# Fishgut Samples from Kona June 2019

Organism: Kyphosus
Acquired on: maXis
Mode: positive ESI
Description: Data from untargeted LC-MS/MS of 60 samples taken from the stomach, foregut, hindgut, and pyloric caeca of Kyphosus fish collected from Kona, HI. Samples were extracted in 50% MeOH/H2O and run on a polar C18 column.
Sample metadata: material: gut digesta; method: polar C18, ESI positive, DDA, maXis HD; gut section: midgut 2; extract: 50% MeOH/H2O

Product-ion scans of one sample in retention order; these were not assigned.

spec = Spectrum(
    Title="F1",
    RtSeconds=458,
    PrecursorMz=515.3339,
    mass=[123.0429, 401.3440, 512.3361, 513.3561, 515.3355],
    abundance=[5, 7, 8, 6, 100]
)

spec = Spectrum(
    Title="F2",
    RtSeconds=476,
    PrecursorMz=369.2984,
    mass=[91.0552, 109.1039, 123.0386, 131.0840, 133.1010, 145.0993, 147.1146, 161.1332, 209.0780, 329.2499, 344.2555, 367.1820, 369.2976],
    abundance=[3, 2, 2, 3, 4, 5, 2, 4, 2, 2, 2, 3, 100]
)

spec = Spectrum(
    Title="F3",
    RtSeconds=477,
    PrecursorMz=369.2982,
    mass=[105.0698, 135.1145, 145.1012, 329.2448, 344.2571, 367.2089, 369.2976],
    abundance=[5, 6, 7, 7, 5, 7, 100]
)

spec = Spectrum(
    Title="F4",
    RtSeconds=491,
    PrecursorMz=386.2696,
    mass=[93.0707, 95.0887, 105.0690, 109.0999, 119.0847, 131.0006, 131.0860, 133.1026, 140.9856, 144.9966, 145.0973, 147.1183, 149.1314, 154.9979, 156.9918, 159.1172, 170.9959, 174.9908, 175.1498, 182.9952, 184.9857, 189.0048, 191.0129, 197.0081, 200.9998, 225.0195, 358.2737, 386.2704],
    abundance=[6, 5, 7, 7, 5, 11, 11, 5, 8, 5, 7, 9, 6, 6, 5, 7, 11, 7, 5, 5, 6, 13, 5, 6, 6, 5, 7, 100]
)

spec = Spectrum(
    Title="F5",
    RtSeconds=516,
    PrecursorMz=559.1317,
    mass=[184.8923, 300.0576, 358.0656, 486.4349, 559.1326],
    abundance=[5, 5, 6, 7, 100]
)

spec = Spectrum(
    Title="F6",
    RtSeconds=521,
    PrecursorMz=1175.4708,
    mass=[587.2285, 588.2312, 589.2436, 590.2477, 591.2525],
    abundance=[100, 41, 90, 32, 8]
)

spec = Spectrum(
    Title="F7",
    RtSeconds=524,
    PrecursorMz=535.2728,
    mass=[184.8903, 282.2798, 435.2472, 447.2152, 507.2742, 508.2767, 515.2452, 533.2608, 535.2701],
    abundance=[5, 3, 3, 3, 8, 4, 2, 5, 100]
)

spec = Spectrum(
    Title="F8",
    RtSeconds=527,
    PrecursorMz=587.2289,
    mass=[184.8853, 455.2141, 458.2439, 481.2006, 482.2083, 483.2166, 484.2254, 485.2310, 486.2357, 487.2092, 498.1968, 500.2213, 502.2177, 511.2150, 512.2142, 513.2302, 514.2242, 527.2127, 528.2145, 529.2261, 543.2410, 544.2408, 545.2590, 546.2595, 558.0136, 587.2297],
    abundance=[5, 4, 4, 5, 4, 12, 11, 8, 3, 5, 3, 6, 3, 24, 5, 12, 5, 9, 5, 5, 17, 10, 11, 4, 11, 100]
)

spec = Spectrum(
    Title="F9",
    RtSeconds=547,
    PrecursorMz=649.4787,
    mass=[264.2679, 341.2149, 646.4490, 647.4636, 649.4789],
    abundance=[5, 5, 16, 66, 100]
)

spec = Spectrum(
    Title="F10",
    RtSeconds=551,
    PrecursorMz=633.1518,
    mass=[184.8883, 223.0663, 242.8485, 357.0710, 358.0701, 557.3259, 631.4443, 633.1503],
    abundance=[4, 3, 3, 5, 3, 5, 4, 100]
)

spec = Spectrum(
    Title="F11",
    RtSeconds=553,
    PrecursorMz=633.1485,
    mass=[331.1026, 355.0692, 357.0671, 631.4656, 633.1500],
    abundance=[3, 3, 3, 6, 100]
)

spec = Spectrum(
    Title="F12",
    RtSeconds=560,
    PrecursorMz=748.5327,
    mass=[184.0725, 184.8883, 383.2175, 385.2335, 745.4637, 746.4749, 748.5337],
    abundance=[13, 3, 3, 4, 3, 3, 100]
)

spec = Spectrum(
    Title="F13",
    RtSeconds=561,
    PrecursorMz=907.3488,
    mass=[777.5940, 835.6641, 836.6600, 907.3508],
    abundance=[1, 1, 1, 100]
)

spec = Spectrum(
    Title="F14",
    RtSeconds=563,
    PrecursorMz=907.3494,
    mass=[415.1562, 515.1956, 778.5996, 835.6752, 836.6732, 907.3500],
    abundance=[1, 1, 1, 1, 1, 100]
)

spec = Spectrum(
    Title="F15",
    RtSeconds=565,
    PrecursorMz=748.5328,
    mass=[184.0722, 385.2336, 745.4639, 748.5331],
    abundance=[13, 6, 4, 100]
)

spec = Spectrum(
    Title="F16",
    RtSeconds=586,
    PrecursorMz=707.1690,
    mass=[184.0746, 200.9507, 216.9276, 225.0432, 242.8466, 284.8195, 355.0706, 357.0781, 573.3243, 704.6210, 705.4881, 705.6282, 707.1699],
    abundance=[6, 4, 3, 3, 3, 2, 2, 3, 2, 4, 2, 2, 100]
)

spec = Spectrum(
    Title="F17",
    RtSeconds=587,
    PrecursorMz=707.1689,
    mass=[158.9629, 184.0733, 184.8884, 200.9559, 223.0677, 342.7782, 355.0715, 356.0691, 357.0724, 359.0315, 383.2172, 705.4669, 705.6187, 707.1680],
    abundance=[2, 3, 4, 3, 2, 2, 2, 3, 2, 2, 3, 3, 3, 100]
)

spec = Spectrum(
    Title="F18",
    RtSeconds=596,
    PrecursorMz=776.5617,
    mass=[158.9642, 184.0778, 200.9518, 216.9227, 242.8520, 348.2841, 776.5640],
    abundance=[6, 3, 4, 5, 3, 3, 100]
)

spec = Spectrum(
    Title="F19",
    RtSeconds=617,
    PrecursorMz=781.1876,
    mass=[80.9470, 158.9629, 189.0529, 216.9242, 226.9518, 284.8188, 355.0708, 778.5754, 779.6095, 781.1865],
    abundance=[4, 5, 5, 22, 9, 4, 4, 6, 4, 100]
)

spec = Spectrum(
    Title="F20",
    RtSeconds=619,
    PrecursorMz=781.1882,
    mass=[158.9644, 216.9218, 218.9228, 226.9548, 284.8191, 299.0621, 355.0685, 356.0709, 357.0693, 359.0269, 781.1889],
    abundance=[4, 11, 5, 8, 3, 3, 7, 6, 5, 4, 100]
)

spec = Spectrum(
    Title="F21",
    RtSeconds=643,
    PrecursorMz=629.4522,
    mass=[90.9762, 158.9638, 162.0494, 176.0681, 200.9539, 218.9193, 226.9539, 309.2146, 325.2149, 326.2158, 327.2298, 328.2344, 558.4880, 561.2892, 611.4399, 612.4438, 627.5140, 629.4573],
    abundance=[13, 31, 8, 9, 5, 8, 29, 6, 37, 7, 60, 17, 15, 5, 14, 5, 6, 100]
)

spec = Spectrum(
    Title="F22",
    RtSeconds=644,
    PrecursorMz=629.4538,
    mass=[90.9765, 158.9649, 200.9524, 216.9181, 226.9514, 294.9388, 325.2155, 327.2301, 558.4858, 559.4877, 611.4376, 612.4402, 629.4540],
    abundance=[16, 41, 9, 8, 40, 5, 32, 47, 28, 14, 5, 6, 100]
)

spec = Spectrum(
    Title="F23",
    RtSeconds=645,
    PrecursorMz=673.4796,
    mass=[158.9641, 200.9521, 216.9245, 218.9215, 226.9517, 323.2001, 325.2165, 326.2148, 371.2537, 372.2577, 383.2201, 384.2220, 534.4879, 546.4916, 613.4564, 614.4648, 673.4788],
    abundance=[8, 16, 10, 5, 8, 5, 24, 5, 7, 7, 51, 19, 7, 6, 23, 11, 100]
)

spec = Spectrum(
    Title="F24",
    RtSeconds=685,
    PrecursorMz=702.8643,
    mass=[90.9774, 158.9644, 162.0508, 226.9521, 227.9550, 294.9397, 362.9297, 430.9204],
    abundance=[8, 44, 4, 100, 7, 4, 17, 4]
)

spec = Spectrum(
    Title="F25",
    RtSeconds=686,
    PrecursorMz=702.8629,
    mass=[90.9764, 158.9647, 226.9521, 294.9406, 298.0258, 362.9279, 430.9205],
    abundance=[10, 29, 100, 5, 4, 16, 7]
)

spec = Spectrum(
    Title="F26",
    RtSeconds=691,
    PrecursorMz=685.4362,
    mass=[685.4360],
    abundance=[100]
)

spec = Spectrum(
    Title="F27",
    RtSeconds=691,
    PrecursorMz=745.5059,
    mass=[83.0607, 84.0640, 84.0819, 158.9651, 200.9536, 216.9241, 226.9502, 269.9943, 270.9780, 685.4239, 686.4443],
    abundance=[100, 10, 3, 5, 8, 3, 15, 4, 7, 8, 4]
)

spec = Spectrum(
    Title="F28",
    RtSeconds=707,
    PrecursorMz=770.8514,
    mass=[90.9782, 158.9642, 226.9516, 227.9581, 294.9393, 362.9274, 430.9140],
    abundance=[4, 17, 100, 4, 8, 19, 10]
)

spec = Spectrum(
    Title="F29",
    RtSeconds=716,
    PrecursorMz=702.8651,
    mass=[90.9765, 158.9641, 226.9519, 227.9550, 294.9409, 298.0244, 362.9263],
    abundance=[8, 36, 100, 4, 8, 3, 15]
)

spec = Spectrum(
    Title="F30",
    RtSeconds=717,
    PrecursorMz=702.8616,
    mass=[90.9773, 158.9640, 226.9513, 227.9542, 294.9378, 362.9250, 430.9176],
    abundance=[10, 26, 100, 5, 4, 11, 4]
)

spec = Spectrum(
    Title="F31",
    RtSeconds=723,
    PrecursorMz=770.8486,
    mass=[90.9767, 158.9656, 162.0522, 226.9518, 227.9567, 294.9413, 362.9280, 430.9164],
    abundance=[7, 13, 3, 100, 3, 8, 23, 11]
)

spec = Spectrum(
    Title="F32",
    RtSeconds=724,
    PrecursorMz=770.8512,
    mass=[90.9766, 158.9632, 226.9522, 227.9571, 294.9403, 362.9260, 430.9139],
    abundance=[7, 13, 100, 4, 7, 20, 8]
)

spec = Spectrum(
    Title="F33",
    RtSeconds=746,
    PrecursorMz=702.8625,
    mass=[90.9769, 158.9642, 226.9518, 227.9545, 294.9389, 362.9262, 430.9125],
    abundance=[6, 20, 100, 3, 5, 16, 8]
)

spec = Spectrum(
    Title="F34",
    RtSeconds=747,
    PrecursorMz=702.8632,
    mass=[90.9771, 158.9643, 226.9513, 227.9560, 294.9398, 362.9257, 430.9140],
    abundance=[8, 21, 100, 4, 6, 14, 4]
)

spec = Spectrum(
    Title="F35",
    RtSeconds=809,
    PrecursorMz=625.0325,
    mass=[477.9896, 540.0060, 558.0165, 622.0289, 623.0313],
    abundance=[4, 11, 4, 100, 17]
)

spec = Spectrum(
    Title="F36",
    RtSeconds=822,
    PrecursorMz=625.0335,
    mass=[477.9904, 540.0060, 558.0158, 622.0288, 623.0316],
    abundance=[4, 12, 4, 100, 19]
)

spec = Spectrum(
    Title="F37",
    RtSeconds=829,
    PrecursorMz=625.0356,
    mass=[477.9895, 540.0057, 558.0173, 622.0288, 623.0313],
    abundance=[5, 13, 4, 100, 18]
)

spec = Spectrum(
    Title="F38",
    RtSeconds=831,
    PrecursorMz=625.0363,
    mass=[477.9897, 540.0067, 558.0173, 622.0289, 623.0322],
    abundance=[4, 12, 4, 100, 18]
)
